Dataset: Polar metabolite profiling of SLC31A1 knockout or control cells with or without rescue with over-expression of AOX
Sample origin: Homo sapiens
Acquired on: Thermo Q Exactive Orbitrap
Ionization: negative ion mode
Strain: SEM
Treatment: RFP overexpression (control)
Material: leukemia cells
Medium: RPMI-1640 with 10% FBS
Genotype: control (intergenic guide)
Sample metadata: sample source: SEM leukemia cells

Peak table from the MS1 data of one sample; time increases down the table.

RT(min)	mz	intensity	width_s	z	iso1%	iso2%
5.91	198.002	4.4e5	10	-	-	-
5.91	234.034	3.1e5	7	-	-	-
5.94	395.169	9.4e5	7	-	-	-
5.94	106.996	7.4e5	7	-	-	-
5.94	124.987	3.8e5	12	-	-	-
5.94	415.010	3.8e5	15	-	-	-
5.94	98.994	2.1e5	10	-	-	-
5.94	310.977	2.1e5	8	-	-	-
5.96	258.004	6.7e5	13	-	-	-
5.96	257.945	3.4e5	6	-	-	-
5.96	87.009	5.5e5	32	-	-	-
5.96	257.937	2.4e5	7	-	-	-
5.98	274.000	2.5e5	11	-	-	-
5.98	395.081	2.3e5	4	-	-	-
5.99	258.091	7.2e5	14	-	-	-
5.99	152.985	5.7e5	15	-	-	-
5.99	261.974	5.0e5	9	-	-	-
5.99	108.004	4.5e5	7	-	-	-
5.99	174.013	4.1e5	13	-	-	-
5.99	123.009	3.8e5	10	-	-	-
5.99	182.010	3.0e5	15	-	-	-
5.99	795.939	2.5e5	6	-	-	-
5.99	307.128	2.5e5	12	-	-	-
5.99	161.990	2.1e5	6	-	-	-
6.01	394.882	6.0e5	6	-	-	-
6.01	587.996	2.7e5	31	-	-	-
6.01	395.174	1.4e6	6	1	18	-
6.01	87.996	5.7e5	16	-	-	-
6.01	183.988	3.0e5	13	-	-	-
6.04	153.993	1.3e6	19	-	-	-
6.04	94.996	5.3e5	9	-	-	-
6.04	257.875	4.7e5	7	-	-	-
6.04	139.985	4.0e5	15	-	-	-
6.04	335.017	3.2e5	7	-	-	-
6.04	369.003	2.3e5	3	-	-	-
6.06	203.083	3.1e5	13	-	-	-
6.06	154.058	3.0e5	7	-	-	-
6.06	248.974	2.9e5	6	-	-	-
6.08	316.040	1.8e5	3	-	-	-
6.08	108.003	3.3e5	6	-	-	-
6.08	143.108	2.7e5	12	-	-	-
6.08	230.009	1.8e5	6	-	-	-
6.10	292.965	9.1e5	22	-	-	-
6.11	157.124	3.9e5	16	-	-	-
6.11	156.959	3.4e5	12	-	-	-
6.11	165.997	1.9e5	6	-	-	-
6.11	90.028	1.6e5	6	-	-	-
6.11	273.999	1.6e5	7	-	-	-
6.13	306.957	3.6e5	8	-	-	-
6.13	185.965	3.6e5	10	-	-	-
6.15	257.959	7.7e5	9	-	-	-
6.16	154.996	6.1e5	10	-	-	-
6.16	186.957	3.9e5	21	-	-	-
6.16	182.995	3.6e5	15	-	-	-
6.16	379.979	3.2e5	18	-	-	-
6.16	618.959	3.0e5	10	-	-	-
6.18	394.882	6.0e5	4	-	-	-
6.18	625.952	2.4e5	7	-	-	-
6.18	106.996	7.4e5	10	-	-	-
6.18	307.003	6.6e5	10	-	-	-
6.18	152.985	6.3e5	15	-	-	-
6.18	458.909	5.8e5	19	-	-	-
6.18	108.003	5.5e5	6	-	-	-
6.18	429.936	4.3e5	10	-	-	-
6.18	174.002	2.5e5	6	-	-	-
6.21	154.985	1.3e6	18	-	-	-
6.21	338.958	9.2e5	16	-	-	-
6.21	214.987	3.5e5	7	-	-	-
6.21	147.020	2.1e5	10	-	-	-
6.23	394.757	1.4e6	10	-	-	-
6.23	822.915	6.7e5	13	-	-	-
6.23	228.951	5.0e5	29	-	-	-
6.23	225.997	3.2e5	3	-	-	-
6.23	232.986	2.7e5	6	-	-	-
6.23	136.994	2.4e5	6	-	-	-
6.26	813.927	6.4e5	12	-	-	-
6.26	154.996	5.6e5	6	-	-	-
6.26	94.996	5.4e5	18	-	-	-
6.26	270.042	2.3e5	7	-	-	-
6.28	399.961	2.6e5	6	-	-	-
6.28	307.130	2.0e5	7	-	-	-
6.28	259.970	3.6e5	7	-	-	-
6.28	179.996	3.2e5	7	-	-	-
6.28	198.002	3.1e5	7	-	-	-
6.28	163.025	2.4e5	10	-	-	-
6.28	274.000	2.1e5	6	-	-	-
6.30	396.909	3.9e5	12	-	-	-
6.31	106.996	7.6e5	6	-	-	-
6.31	214.995	4.6e5	15	-	-	-
6.31	167.988	4.1e5	30	-	-	-
6.31	124.987	3.4e5	13	-	-	-
6.31	310.977	2.9e5	6	-	-	-
6.31	98.994	2.9e5	36	-	-	-
6.31	625.953	2.1e5	4	-	-	-
6.33	395.051	7.4e5	13	-	-	-
6.33	153.992	1.4e6	21	-	-	-
6.33	134.007	3.8e5	19	-	-	-
6.33	335.017	3.0e5	9	-	-	-
6.33	154.048	2.7e5	7	-	-	-
6.36	154.984	1.0e6	6	-	-	-
6.36	152.985	7.3e5	15	-	-	-
6.37	394.882	7.2e5	10	-	-	-
6.38	153.993	1.1e6	18	-	-	-
6.38	87.996	8.5e5	9	-	-	-
6.38	307.003	6.7e5	15	-	-	-
6.38	243.990	4.5e5	22	-	-	-
6.38	307.128	3.1e5	6	-	-	-
6.40	394.897	1.3e6	30	-	-	-
6.43	153.992	1.5e6	19	-	-	-
6.43	257.872	6.6e5	31	-	-	-
6.43	232.986	4.5e5	7	-	-	-
6.43	139.985	4.0e5	16	-	-	-
6.45	396.022	5.6e5	46	-	-	-
6.45	154.985	1.1e6	10	-	-	-
6.45	368.011	5.3e5	16	-	-	-
6.45	214.987	4.7e5	9	-	-	-
6.45	258.094	4.6e5	16	-	-	-
6.45	94.996	4.6e5	12	-	-	-
6.45	177.979	4.1e5	31	-	-	-
6.45	88.107	3.7e5	22	-	-	-
6.45	212.018	3.6e5	7	-	-	-
6.45	156.996	3.3e5	33	-	-	-
6.45	225.997	2.8e5	6	-	-	-
6.48	307.004	8.0e5	10	-	-	-
6.48	154.997	7.6e5	10	-	-	-
6.48	156.001	4.1e5	50	-	-	-
6.48	217.021	3.8e5	9	-	-	-
6.48	214.995	2.8e5	6	-	-	-
6.48	76.748	2.2e5	9	-	-	-
6.50	395.180	1.2e6	8	1	22	-
6.50	152.985	9.6e5	16	-	-	-
6.50	416.947	7.0e5	43	-	-	-
6.50	277.996	6.2e5	12	-	-	-
6.50	795.942	4.5e5	13	-	-	-
6.50	153.946	3.3e5	19	-	-	-
6.50	88.107	3.1e5	9	-	-	-
6.50	232.994	2.9e5	5	-	-	-
6.50	379.979	2.9e5	5	-	-	-
6.52	396.909	3.4e5	10	-	-	-
6.53	306.967	8.4e5	16	-	-	-
6.53	106.996	6.2e5	6	-	-	-
6.55	108.004	4.5e5	6	-	-	-
6.57	261.227	9.2e4	6	-	-	-
6.58	394.748	6.8e5	15	-	-	-
6.58	286.920	4.0e5	5	-	-	-
6.58	153.989	3.3e5	22	-	-	-
6.60	154.985	8.2e5	10	-	-	-
6.60	307.129	2.2e5	9	-	-	-
6.60	399.967	1.8e5	5	-	-	-
6.63	99.009	1.0e6	27	-	-	-
6.63	108.003	3.2e5	9	-	-	-
6.65	394.882	4.8e5	16	-	-	-
6.65	813.928	5.3e5	21	-	-	-
6.65	217.021	4.4e5	25	-	-	-
6.65	162.002	3.3e5	9	-	-	-
6.65	378.970	2.5e5	18	-	-	-
6.65	154.048	2.2e5	15	-	-	-
6.65	257.868	2.1e5	6	-	-	-
6.65	151.994	2.0e5	7	-	-	-
6.68	812.925	1.3e6	67	-	-	-
6.68	584.977	4.5e5	18	-	-	-
6.68	175.010	2.2e5	7	-	-	-
6.68	270.042	1.7e5	7	-	-	-
6.70	394.763	6.7e5	7	-	-	-
6.70	379.979	3.5e5	9	-	-	-
6.70	814.923	2.8e5	18	-	-	-
6.70	201.026	2.0e5	9	-	-	-
6.70	166.015	2.0e5	69	-	-	-
6.70	171.015	2.0e5	7	-	-	-
6.72	625.953	1.2e5	18	-	-	-
6.73	248.974	3.2e5	7	-	-	-
6.73	305.970	1.7e5	4	-	-	-
6.75	112.988	6.2e5	4	-	-	-
6.75	154.996	4.2e5	6	-	-	-
6.75	153.067	4.0e5	21	-	-	-
6.75	106.996	3.7e5	6	-	-	-
6.75	123.009	3.6e5	16	-	-	-
6.75	143.108	2.8e5	69	-	-	-
6.75	200.998	2.3e5	64	-	-	-
6.75	183.988	1.5e5	6	-	-	-
6.75	171.139	1.3e5	6	-	-	-
6.77	235.046	2.4e5	20	-	-	-
6.77	657.038	8.9e4	4	-	-	-
6.78	321.002	1.4e6	19	-	-	-
6.78	146.046	1.4e6	19	-	-	-
6.78	247.063	1.1e6	5	-	-	-
6.78	335.063	1.1e6	21	1	18	-
6.78	333.047	1.0e6	19	1	22	-
6.78	760.970	8.7e5	12	-	-	-
6.78	165.997	8.7e5	21	-	-	-
6.78	363.039	7.3e5	15	-	-	-
6.78	153.992	7.0e5	15	-	-	-
6.78	120.038	6.4e5	18	-	-	-
6.78	291.053	6.1e5	4	-	-	-
6.78	202.041	4.3e5	7	-	-	-
6.78	318.052	4.2e5	13	-	-	-
6.78	247.027	3.4e5	6	-	-	-
6.78	151.051	3.3e5	19	-	-	-
6.78	246.067	2.8e5	4	-	-	-
6.78	133.014	2.7e5	21	-	-	-
6.78	288.975	2.5e5	4	-	-	-
6.78	556.983	2.5e5	4	-	-	-
6.78	593.959	2.3e5	9	-	-	-
6.78	316.040	2.1e5	15	-	-	-
6.78	291.036	1.8e5	15	-	-	-
6.78	301.056	1.7e5	6	-	-	-
6.80	129.039	9.1e5	13	-	-	-
6.80	142.015	7.9e5	22	-	-	-
6.80	159.011	4.6e5	10	-	-	-
6.80	366.997	4.4e5	6	-	-	-
6.80	189.041	4.2e5	22	-	-	-
6.80	165.067	3.5e5	21	-	-	-
6.80	76.012	3.2e5	24	-	-	-
6.80	277.009	3.0e5	13	-	-	-
6.80	123.056	2.7e5	24	-	-	-
6.80	274.025	2.4e5	9	-	-	-
6.80	72.993	2.2e5	69	-	-	-
6.80	362.042	2.2e5	3	-	-	-
6.80	115.040	2.2e5	66	-	-	-
6.80	288.918	2.0e5	43	-	-	-
6.80	417.069	1.9e5	20	-	-	-
6.80	315.072	1.5e5	17	-	-	-
6.80	593.983	1.4e5	7	-	-	-
6.80	291.072	1.4e5	27	-	-	-
6.80	503.105	9.0e4	4	-	-	-
6.82	594.980	5.9e5	8	1	52	-
6.82	588.991	5.4e5	9	-	-	-
6.82	289.056	2.7e5	19	-	-	-
6.83	120.999	1.1e6	22	-	-	-
6.83	163.061	8.1e5	16	-	-	-
6.83	275.022	6.8e5	13	-	-	-
6.83	169.014	3.5e5	34	-	-	-
6.83	83.014	2.6e5	12	-	-	-
6.83	304.068	2.2e5	20	-	-	-
6.83	237.062	2.0e5	29	-	-	-
6.83	317.052	1.9e5	22	-	-	-
6.83	122.007	1.7e5	24	-	-	-
6.83	291.008	1.6e5	10	-	-	-
6.85	121.030	9.3e5	106	-	-	-
6.85	587.996	8.5e5	10	-	-	-
6.85	275.997	4.2e5	16	-	-	-
6.85	361.022	2.4e5	13	-	-	-
6.85	406.993	2.0e5	4	-	-	-
6.85	353.037	1.4e5	18	-	-	-
6.85	425.058	1.2e5	12	-	-	-
6.85	313.057	1.1e5	13	-	-	-
6.85	230.067	8.9e4	21	-	-	-
6.87	319.049	1.5e6	13	1	13	-
6.87	390.037	1.4e6	10	-	-	-
6.87	384.051	5.8e5	17	-	-	-
6.87	287.041	5.0e5	24	-	-	-
6.87	409.044	3.3e5	14	-	-	-
6.87	365.031	1.7e5	12	-	-	-
6.87	280.104	1.7e5	16	-	-	-
6.87	523.074	9.3e4	6	-	-	-
6.87	386.974	7.7e4	12	-	-	-
6.88	71.014	4.6e5	13	-	-	-
6.88	319.068	4.5e5	22	-	-	-
6.88	152.996	4.2e5	18	-	-	-
6.88	116.035	3.6e5	36	-	-	-
6.88	90.028	3.1e5	21	-	-	-
6.88	555.022	2.7e5	16	-	-	-
6.88	173.029	2.4e5	19	-	-	-
6.88	139.999	1.8e5	15	-	-	-
6.88	557.021	1.4e5	12	-	-	-
6.88	251.078	1.2e5	37	-	-	-
6.88	274.057	1.2e5	18	-	-	-
6.88	102.028	1.1e5	9	-	-	-
6.88	425.004	1.0e5	6	-	-	-
6.90	111.009	1.4e6	6	-	-	-
6.90	116.072	1.3e6	15	-	-	-
6.90	85.030	9.8e5	42	-	-	-
6.90	87.009	7.5e5	18	-	-	-
6.90	174.013	4.7e5	49	-	-	-
6.90	334.023	3.4e5	15	-	-	-
6.90	245.039	3.1e5	13	-	-	-
6.90	307.067	2.1e5	14	-	-	-
6.90	103.040	2.1e5	15	-	-	-
6.90	203.020	1.8e5	19	-	-	-
6.90	146.025	1.6e5	63	-	-	-
6.90	139.005	1.6e5	30	-	-	-
6.90	171.103	1.6e5	64	-	-	-
6.90	608.978	1.4e5	12	-	-	-
6.90	290.033	1.4e5	20	-	-	-
6.90	169.062	1.3e5	16	-	-	-
6.90	288.044	1.2e5	8	-	-	-
6.90	77.013	1.1e5	12	-	-	-
6.90	296.477	9.3e4	10	-	-	-
6.90	556.026	8.8e4	10	-	-	-
6.90	518.963	7.3e4	6	-	-	-
6.90	241.218	7.1e4	3	-	-	-
6.92	270.042	1.0e5	12	-	-	-
6.93	289.029	1.1e6	19	-	-	-
6.93	122.086	8.4e5	15	-	-	-
6.93	150.002	3.7e5	22	-	-	-
6.93	365.015	2.2e5	9	-	-	-
6.93	200.057	2.2e5	22	-	-	-
6.93	116.007	2.1e5	16	-	-	-
6.93	109.041	1.5e5	52	-	-	-
6.93	151.026	1.5e5	10	-	-	-
6.93	385.053	1.4e5	13	-	-	-
6.93	433.063	1.3e5	22	-	-	-
6.93	301.057	1.2e5	9	-	-	-
6.93	152.035	1.1e5	9	-	-	-
6.93	232.007	9.9e4	10	-	-	-
6.93	375.058	9.3e4	9	-	-	-
6.93	229.083	8.4e4	3	-	-	-
6.93	477.070	7.7e4	13	-	-	-
6.95	315.037	1.8e5	22	-	-	-
6.95	192.023	1.3e6	25	-	-	-
6.95	377.073	2.5e5	21	-	-	-
6.95	322.005	2.5e5	20	-	-	-
6.95	381.990	2.2e5	26	-	-	-
6.95	359.062	2.1e5	20	-	-	-
6.95	124.004	1.6e5	18	-	-	-
6.95	126.020	1.5e5	9	-	-	-
6.95	352.016	1.3e5	42	-	-	-
6.95	242.177	1.3e5	12	-	-	-
6.95	503.050	1.3e5	17	-	-	-
6.95	221.067	1.2e5	12	-	-	-
6.95	423.059	1.0e5	11	-	-	-
6.95	377.054	8.7e4	10	-	-	-
6.97	382.965	8.3e4	5	-	-	-
6.98	230.011	9.4e5	19	1	15	-
6.98	71.014	5.6e5	6	-	-	-
6.98	203.056	1.8e5	22	-	-	-
6.98	129.092	1.1e5	13	-	-	-
6.98	153.947	8.8e4	12	-	-	-
6.98	398.045	8.3e4	6	-	-	-
6.98	373.022	7.8e4	6	-	-	-
7.00	245.031	2.9e5	54	-	-	-
7.00	255.063	9.8e4	16	-	-	-
7.00	493.064	8.5e4	13	-	-	-
7.00	380.987	1.1e6	43	-	-	-
7.00	265.057	1.1e6	24	1	11	-
7.00	275.041	7.1e5	25	-	-	-
7.00	231.051	5.6e5	43	-	-	-
7.00	207.051	4.7e5	22	-	-	-
7.00	241.021	4.0e5	17	-	-	-
7.00	397.042	3.1e5	16	-	-	-
7.00	199.025	2.5e5	40	-	-	-
7.00	197.031	2.0e5	16	-	-	-
7.00	171.139	1.8e5	52	-	-	-
7.00	431.095	1.8e5	18	-	-	-
7.00	205.036	1.7e5	22	-	-	-
7.00	495.063	1.7e5	13	-	-	-
7.00	405.029	1.6e5	12	-	-	-
7.00	273.062	1.5e5	21	-	-	-
7.00	389.091	1.4e5	9	-	-	-
7.00	142.051	9.3e4	42	-	-	-
7.00	345.065	8.6e4	12	-	-	-
7.00	378.076	7.5e4	6	-	-	-
7.00	497.078	7.0e4	6	-	-	-
7.03	161.009	8.9e5	22	-	-	-
7.03	217.036	6.5e5	40	-	-	-
7.03	242.029	3.5e5	24	-	-	-
7.03	167.005	3.0e5	22	-	-	-
7.03	273.073	2.3e5	26	-	-	-
7.03	144.030	1.7e5	60	-	-	-
7.03	123.015	1.2e5	24	-	-	-
7.03	241.036	1.2e5	38	-	-	-
7.03	174.041	1.2e5	19	-	-	-
7.03	228.997	1.2e5	9	-	-	-
7.03	100.012	9.9e4	10	-	-	-
7.03	278.013	9.7e4	15	-	-	-
7.03	212.003	9.5e4	21	-	-	-
7.03	201.088	8.7e4	13	-	-	-
7.03	256.046	8.6e4	6	-	-	-
7.03	272.041	7.6e4	4	-	-	-
7.03	283.046	7.4e4	16	-	-	-
7.03	381.970	7.4e4	4	-	-	-
7.03	309.083	7.3e4	7	-	-	-
7.03	357.047	7.1e4	9	-	-	-
7.04	343.068	1.3e5	22	-	-	-
7.04	329.052	8.8e4	12	-	-	-
7.05	153.020	5.3e5	10	-	-	-
7.05	215.020	4.7e5	40	-	-	-
7.05	219.051	4.2e5	30	-	-	-
7.05	287.058	3.7e5	25	-	-	-
7.05	159.030	2.8e5	31	-	-	-
7.05	193.024	2.8e5	24	-	-	-
7.05	143.035	2.6e5	33	-	-	-
7.05	271.046	2.1e5	19	-	-	-
7.05	183.988	2.0e5	33	-	-	-
7.05	294.994	1.8e5	25	-	-	-
7.05	213.041	1.7e5	21	-	-	-
7.05	225.041	1.6e5	33	-	-	-
7.05	118.030	1.4e5	60	-	-	-
7.05	152.036	1.1e5	13	-	-	-
7.05	112.999	1.0e5	48	-	-	-
7.05	124.988	9.6e4	15	-	-	-
7.05	173.034	9.4e4	9	-	-	-
7.05	293.176	8.8e4	38	-	-	-
7.05	201.982	7.7e4	21	-	-	-
7.07	351.012	8.2e5	54	-	-	-
7.07	453.089	6.7e5	24	-	-	-
7.07	141.020	6.7e5	22	-	-	-
7.07	120.070	6.1e5	16	-	-	-
7.07	460.079	4.3e5	19	-	-	-
7.07	182.995	3.4e5	49	-	-	-
